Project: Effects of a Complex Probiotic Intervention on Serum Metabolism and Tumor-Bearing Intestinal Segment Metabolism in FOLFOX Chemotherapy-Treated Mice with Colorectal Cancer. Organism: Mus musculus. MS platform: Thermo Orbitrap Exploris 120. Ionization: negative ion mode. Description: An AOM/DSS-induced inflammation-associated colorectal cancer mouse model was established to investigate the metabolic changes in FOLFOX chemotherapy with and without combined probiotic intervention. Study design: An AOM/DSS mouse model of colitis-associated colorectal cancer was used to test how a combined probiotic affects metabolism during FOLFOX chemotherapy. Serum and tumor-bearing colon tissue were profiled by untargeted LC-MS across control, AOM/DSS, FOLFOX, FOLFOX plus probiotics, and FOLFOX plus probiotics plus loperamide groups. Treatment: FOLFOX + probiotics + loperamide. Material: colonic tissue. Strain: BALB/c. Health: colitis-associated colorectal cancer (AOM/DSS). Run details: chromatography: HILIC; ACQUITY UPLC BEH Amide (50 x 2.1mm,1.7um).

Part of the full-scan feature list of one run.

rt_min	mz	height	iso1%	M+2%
0.19	226.994	2.0e5	-	-
0.21	277.020	1.4e6	-	-
0.21	285.999	9.0e5	-	-
0.21	365.032	9.0e5	-	-
0.21	412.963	8.8e5	-	-
0.21	533.256	7.9e5	-	-
0.21	263.003	6.5e5	-	-
0.21	422.014	3.7e5	-	-
0.22	230.996	1.5e6	-	-
0.22	473.281	1.5e6	-	-
0.22	343.024	9.7e5	-	-
0.22	215.001	7.5e5	-	-
0.22	275.004	6.5e5	-	-
0.22	363.016	5.4e5	-	-
0.22	259.027	3.2e5	-	-
0.23	317.032	1.5e6	-	-
0.23	245.048	1.3e6	-	-
0.23	507.313	1.3e6	-	-
0.23	519.276	1.2e6	-	-
0.23	483.313	7.8e5	-	-
0.23	278.999	7.8e5	-	-
0.23	315.017	7.7e5	-	-
0.23	509.329	7.6e5	-	-
0.23	351.053	6.7e5	-	-
0.23	367.047	6.6e5	-	-
0.23	421.993	5.7e5	-	-
0.23	252.072	3.4e5	-	-
0.24	549.285	1.3e6	-	-
0.24	167.038	1.2e6	-	-
0.25	249.006	1.2e6	-	-
0.25	351.089	1.0e6	-	-
0.25	358.998	9.0e5	-	-
0.25	207.069	8.9e5	-	-
0.25	497.292	5.6e5	-	-
0.25	196.975	5.6e5	-	-
0.26	602.445	1.6e6	-	-
0.26	258.991	7.1e5	-	-
0.28	565.281	1.3e6	-	-
0.28	276.028	1.2e6	-	-
0.28	254.012	1.2e6	-	-
0.28	379.084	8.3e5	-	-
0.28	353.068	6.5e5	-	-
0.30	269.211	1.3e6	-	-
0.30	606.460	1.0e6	-	-
0.30	363.325	6.4e5	-	-
0.30	712.494	6.3e5	-	-
0.31	1064.822	1.5e6	-	-
0.31	534.458	1.4e6	-	-
0.31	700.524	1.4e6	-	-
0.31	70.312	1.3e6	-	-
0.31	341.268	1.2e6	-	-
0.31	1061.796	1.2e6	107	-
0.31	714.507	1.1e6	-	-
0.31	1090.836	9.7e5	-	-
0.31	1088.822	9.7e5	-	-
0.31	517.351	8.6e5	-	-
0.32	1040.821	1.1e6	-	-
0.32	129.055	1.0e6	-	-
0.32	365.341	6.4e5	-	-
0.33	377.209	1.4e6	-	-
0.33	220.060	1.3e6	-	-
0.33	412.195	5.9e5	-	-
0.33	343.264	5.3e5	-	-
0.33	365.266	4.8e5	-	-
0.34	303.213	1.4e6	-	-
0.34	409.234	1.1e6	-	-
0.34	154.036	8.2e5	-	-
0.34	364.210	8.1e5	-	-
0.34	353.208	8.1e5	-	-
0.34	401.208	6.2e5	-	-
0.34	349.202	5.0e5	-	-
0.35	412.210	1.5e6	-	-
0.35	423.218	9.6e5	-	-
0.35	366.224	8.8e5	-	-
0.35	404.182	7.0e5	-	-
0.35	623.442	6.9e5	-	-
0.35	597.426	6.2e5	-	-
0.35	425.208	5.5e5	-	-
0.36	313.107	1.5e6	-	-
0.36	133.991	1.5e6	-	-
0.36	388.209	1.2e6	-	-
0.36	653.452	1.2e6	-	-
0.36	428.182	9.1e5	-	-
0.36	763.586	8.3e5	-	-
0.36	645.427	8.3e5	-	-
0.36	739.585	8.2e5	-	-
0.36	669.427	8.0e5	-	-
0.36	257.080	7.0e5	-	-
0.36	459.257	6.2e5	-	-
0.36	297.152	4.7e5	-	-
0.36	869.528	4.1e5	-	-
0.36	248.972	3.1e5	-	-
0.37	520.289	1.4e6	-	-
0.37	416.279	1.4e6	39	-
0.37	464.279	1.4e6	-	-
0.37	494.275	1.3e6	-	-
0.37	518.274	1.2e6	-	-
0.37	488.281	1.1e6	-	-
0.37	336.071	9.9e5	-	-
0.37	283.060	9.4e5	-	-
0.37	474.260	9.2e5	-	-
0.37	741.600	8.9e5	-	-
0.37	164.986	8.7e5	-	-
0.37	315.159	8.4e5	-	-
0.37	162.939	6.9e5	-	-
0.37	121.971	6.7e5	-	-
0.37	621.427	6.1e5	-	-
0.37	156.004	6.0e5	-	-
0.37	553.282	5.9e5	-	-
0.37	321.043	4.8e5	-	-
0.37	252.204	4.8e5	-	-
0.37	134.894	4.7e5	-	-
0.37	212.001	3.9e5	-	-
0.37	341.249	3.8e5	-	-
0.37	380.183	3.5e5	-	-
0.39	197.154	1.2e6	-	-
0.39	472.290	1.1e6	-	-
0.39	225.006	1.1e6	-	-
0.39	151.039	1.0e6	-	-
0.39	421.258	9.6e5	-	-
0.39	442.243	9.1e5	-	-
0.39	86.024	7.9e5	-	-
0.39	159.032	6.8e5	-	-
0.39	100.004	6.5e5	-	-
0.39	213.185	6.3e5	-	-
0.39	137.010	4.1e5	-	-
0.39	200.049	3.6e5	-	-
0.40	148.040	1.4e6	-	-
0.40	167.071	1.0e6	-	-
0.40	185.154	1.0e6	-	-
0.40	312.001	7.0e5	-	-
0.40	409.220	4.5e5	-	-
0.40	195.007	4.4e5	-	-
0.40	237.148	4.4e5	-	-
0.40	308.118	3.5e5	-	-
0.41	775.543	1.5e6	-	-
0.41	317.211	1.3e6	-	-
0.41	169.123	9.6e5	-	-
0.41	254.053	8.9e5	-	-
0.41	359.223	7.9e5	-	-
0.41	375.179	7.6e5	-	-
0.41	198.040	6.3e5	-	-
0.41	277.180	5.6e5	-	-
0.41	309.206	4.2e5	-	-
0.41	539.300	4.2e5	-	-
0.41	122.980	3.6e5	-	-
0.42	453.247	1.5e6	-	-
0.42	455.263	1.5e6	-	-
0.42	477.248	1.5e6	23	-
0.42	411.074	1.3e6	-	-
0.42	487.290	1.2e6	-	-
0.42	305.174	1.2e6	-	-
0.42	220.146	8.7e5	-	-
0.42	533.273	8.0e5	-	-
0.42	285.242	7.2e5	-	-
0.42	429.247	6.5e5	-	-
0.42	501.247	5.4e5	-	-
0.42	180.066	5.3e5	-	-
0.42	83.013	3.5e5	-	-
0.42	167.034	3.4e5	-	-
0.42	122.969	3.0e5	-	-
0.42	176.035	2.5e5	-	-
0.43	115.003	1.4e6	-	-
0.43	329.017	1.2e6	-	-
0.43	411.273	1.1e6	-	-
0.43	208.985	1.1e6	-	-
0.43	389.122	1.1e6	-	-
0.43	389.235	1.0e6	-	-
0.43	451.282	9.9e5	-	-
0.43	85.029	8.1e5	-	-
0.43	187.133	7.6e5	-	-
0.43	239.164	6.5e5	-	-
0.43	361.198	6.4e5	-	-
0.43	262.050	6.3e5	-	-
0.43	257.211	6.0e5	-	-
0.43	180.029	5.2e5	-	-
0.43	535.362	4.9e5	-	-
0.43	175.024	4.5e5	-	-
0.43	229.143	3.5e5	-	-
0.43	459.346	3.5e5	-	-
0.43	389.289	3.0e5	-	-
0.43	142.025	2.9e5	-	-
0.43	255.011	2.5e5	-	-
0.44	313.098	1.1e6	-	-
0.44	221.081	1.1e6	-	-
0.44	401.104	1.1e6	-	-
0.44	557.455	1.1e6	39	-
0.44	449.265	1.0e6	-	-
0.44	453.299	8.7e5	-	-
0.44	595.238	7.0e5	-	-
0.44	175.051	6.0e5	-	-
0.44	164.035	5.9e5	-	-
0.44	447.250	4.9e5	-	-
0.44	271.959	4.5e5	-	-
0.44	124.979	3.7e5	-	-
0.44	215.037	3.6e5	-	-
0.44	269.961	3.5e5	-	-
0.44	819.551	3.2e5	74	-
0.44	265.180	3.2e5	-	-
0.44	822.569	2.5e5	-	-
0.45	121.040	1.4e6	-	-
0.45	243.195	1.1e6	-	-
0.45	267.195	1.0e6	-	-
0.45	129.010	9.1e5	-	-
0.45	343.248	7.9e5	-	-
0.45	155.107	6.8e5	-	-
0.45	437.303	6.6e5	-	-
0.45	209.080	6.1e5	-	-
0.45	269.943	5.0e5	-	-
0.45	395.123	4.5e5	-	-
0.45	207.952	3.9e5	-	-
0.45	461.362	3.9e5	-	-
0.45	272.943	3.8e5	-	-
0.45	315.095	3.6e5	-	-
0.45	331.190	3.6e5	-	-
0.45	172.957	3.6e5	-	-
0.45	327.034	3.1e5	-	-
0.45	119.016	2.0e5	-	-
0.45	130.014	1.7e5	-	-
0.46	156.990	1.4e6	-	-
0.46	165.055	1.1e6	-	-
0.46	213.149	6.4e5	-	-
0.46	173.118	5.8e5	-	-
0.46	101.060	5.7e5	-	-
0.46	411.237	4.4e5	-	-
0.46	447.346	3.9e5	-	-
0.46	154.947	3.2e5	-	-
0.46	373.273	3.1e5	-	-
0.46	253.180	2.3e5	-	-
0.46	240.056	2.2e5	-	-
0.47	485.325	1.3e6	34	-
0.47	241.180	1.0e6	-	-
0.47	365.130	7.9e5	-	-
0.47	83.025	3.7e5	-	-
0.47	199.133	3.3e5	-	-
0.47	376.234	3.0e5	-	-
0.47	471.277	2.8e5	-	-
0.47	302.135	2.7e5	-	-
0.47	248.092	2.6e5	-	-
0.47	433.294	2.5e5	-	-
0.47	143.034	2.4e5	-	-
0.47	573.450	2.1e5	-	-
0.47	440.285	1.8e5	-	-
0.48	435.310	9.8e5	29	-
0.48	233.092	7.0e5	-	-
0.48	200.001	5.1e5	-	-
0.48	625.297	3.9e5	-	-
0.48	123.975	3.6e5	-	-
0.48	208.064	3.3e5	-	-
0.48	201.112	2.8e5	-	-
0.48	159.965	2.4e5	-	-
0.48	343.284	2.3e5	-	-
0.48	229.180	2.0e5	-	-
0.48	374.217	1.8e5	-	-
0.50	612.988	1.5e6	21	-
0.50	199.022	1.3e6	-	-
0.50	673.281	1.3e6	-	-
0.50	177.040	1.3e6	-	-
0.50	416.970	1.3e6	-	-
0.50	666.287	1.2e6	36	-
0.50	344.985	1.2e6	-	-
0.50	257.027	1.0e6	-	-
0.50	210.985	9.8e5	-	-
0.50	135.029	9.5e5	-	-
0.50	201.996	8.8e5	-	-
0.50	273.001	6.6e5	-	-
0.50	599.281	6.5e5	-	-
0.50	644.936	6.0e5	-	-
0.50	214.995	5.0e5	-	-
0.50	330.996	5.0e5	-	-
0.50	309.986	4.9e5	-	-
0.50	501.947	4.6e5	-	-
0.50	840.955	4.3e5	-	-
0.50	239.016	4.1e5	-	-
0.50	194.996	4.1e5	-	-
0.50	591.008	4.0e5	-	-
0.50	271.006	3.7e5	-	-
0.50	946.563	3.5e5	62	-
0.50	217.970	3.5e5	-	-
0.50	306.994	3.3e5	-	-
0.50	343.991	3.2e5	-	-
0.50	254.990	3.2e5	-	-
0.50	262.983	3.1e5	-	-
0.50	395.045	3.0e5	-	-
0.50	664.271	2.9e5	-	-
0.50	549.286	2.9e5	-	-
0.50	285.180	2.7e5	-	-
0.50	856.929	2.6e5	-	-
0.50	226.959	2.5e5	-	-
0.50	225.160	2.4e5	-	-
0.50	406.114	2.4e5	-	-
0.50	937.524	2.3e5	-	-
0.50	147.066	2.0e5	-	-
0.50	181.011	1.9e5	-	-
0.50	216.944	1.9e5	-	-
0.50	482.998	1.9e5	-	-
0.50	273.980	1.8e5	-	-
0.50	541.227	1.6e5	-	-
0.51	606.980	9.5e5	-	-
0.51	106.041	8.6e5	-	-
0.51	111.947	6.9e5	-	-
0.51	143.991	4.9e5	-	-
0.51	948.578	4.6e5	58	-
0.51	251.999	4.6e5	-	-
0.51	194.990	3.9e5	-	-
0.51	511.362	3.7e5	-	-
0.51	974.593	3.7e5	-	-
0.51	159.102	2.5e5	-	-
0.51	159.029	2.3e5	-	-
0.51	151.006	2.3e5	-	-
0.51	412.196	2.1e5	-	-
0.51	221.066	2.0e5	-	-
0.52	296.007	7.7e5	-	-
0.52	331.117	7.3e5	-	-
0.52	327.217	7.3e5	-	-
0.52	232.027	5.1e5	-	-
0.52	227.128	4.3e5	-	-
0.52	521.128	4.3e5	-	-
0.52	168.102	3.3e5	-	-
0.52	431.315	2.2e5	-	-
0.52	661.357	1.9e5	-	-
0.52	552.305	1.6e5	-	-
0.52	114.056	1.4e5	-	-
0.53	387.252	1.0e6	-	-
0.53	217.002	6.5e5	-	-
0.53	201.025	5.7e5	-	-
0.53	433.330	5.1e5	-	-
0.53	469.294	4.6e5	-	-
0.53	438.215	3.4e5	-	-
0.53	183.066	3.0e5	-	-
0.53	345.209	2.6e5	-	-
0.53	913.526	1.4e5	-	-
0.54	207.050	7.7e5	-	-
0.54	215.164	6.4e5	-	-
0.54	531.297	5.9e5	37	-
0.54	565.282	4.2e5	-	-
0.54	501.320	4.2e5	-	-
0.54	970.561	3.8e5	-	-
0.54	399.183	3.7e5	-	-
0.54	381.030	2.7e5	-	-
0.54	496.272	2.3e5	-	-
0.54	475.199	1.9e5	-	-
0.55	193.022	6.4e5	-	-
0.55	226.995	5.7e5	-	-
0.55	206.012	3.5e5	-	-
0.55	241.071	2.9e5	-	-
0.55	228.992	2.0e5	-	-
0.55	458.220	1.5e5	-	-
0.56	113.024	1.2e6	-	-
0.56	379.247	9.6e5	27	-
0.56	998.593	9.4e5	67	26
0.56	367.098	7.3e5	-	-
0.56	442.243	7.0e5	-	-
0.56	285.206	6.5e5	-	-
0.56	487.341	4.6e5	-	-
0.56	127.076	4.4e5	-	-
0.56	962.537	4.1e5	-	-
0.56	209.031	3.9e5	-	-
0.56	996.577	3.9e5	-	-
0.56	964.552	2.9e5	-	-
0.56	936.521	2.8e5	-	-
0.56	156.066	2.8e5	-	-
0.56	416.228	2.7e5	-	-
0.56	179.071	2.5e5	-	-
0.56	939.538	2.3e5	-	-
0.57	824.578	1.5e6	57	-
0.57	101.024	1.4e6	-	-
0.57	852.610	1.4e6	54	-
0.57	871.577	1.1e6	45	21
0.57	890.588	1.1e6	-	-
0.57	918.592	1.1e6	-	-
0.57	145.086	9.6e5	-	-
0.57	850.594	7.2e5	-	-
0.57	255.123	6.0e5	-	-
0.57	916.576	5.9e5	65	-
0.57	147.011	5.9e5	-	-
0.57	888.572	4.7e5	60	-
0.57	132.074	4.2e5	-	-
0.57	473.325	3.8e5	-	-
0.57	231.063	3.7e5	-	-
0.57	270.206	3.7e5	-	-
0.57	175.097	3.5e5	-	-
0.57	187.097	2.7e5	-	-
0.57	355.247	1.9e5	-	-
0.57	131.993	1.7e5	-	-
0.57	190.017	1.4e5	-	-
0.58	115.040	1.5e6	-	-
0.58	826.594	1.2e6	38	-
0.58	85.837	6.9e5	-	-
0.58	151.039	6.6e5	-	-
0.58	434.128	5.4e5	-	-
0.58	798.540	5.2e5	-	-
0.58	96.512	4.8e5	-	-
0.58	848.579	4.8e5	-	-
0.58	304.077	4.5e5	-	-
0.58	811.517	2.9e5	-	-
0.58	855.587	2.7e5	-	-
0.58	159.066	2.3e5	-	-
0.58	971.566	2.3e5	-	-
0.58	213.112	2.0e5	-	-
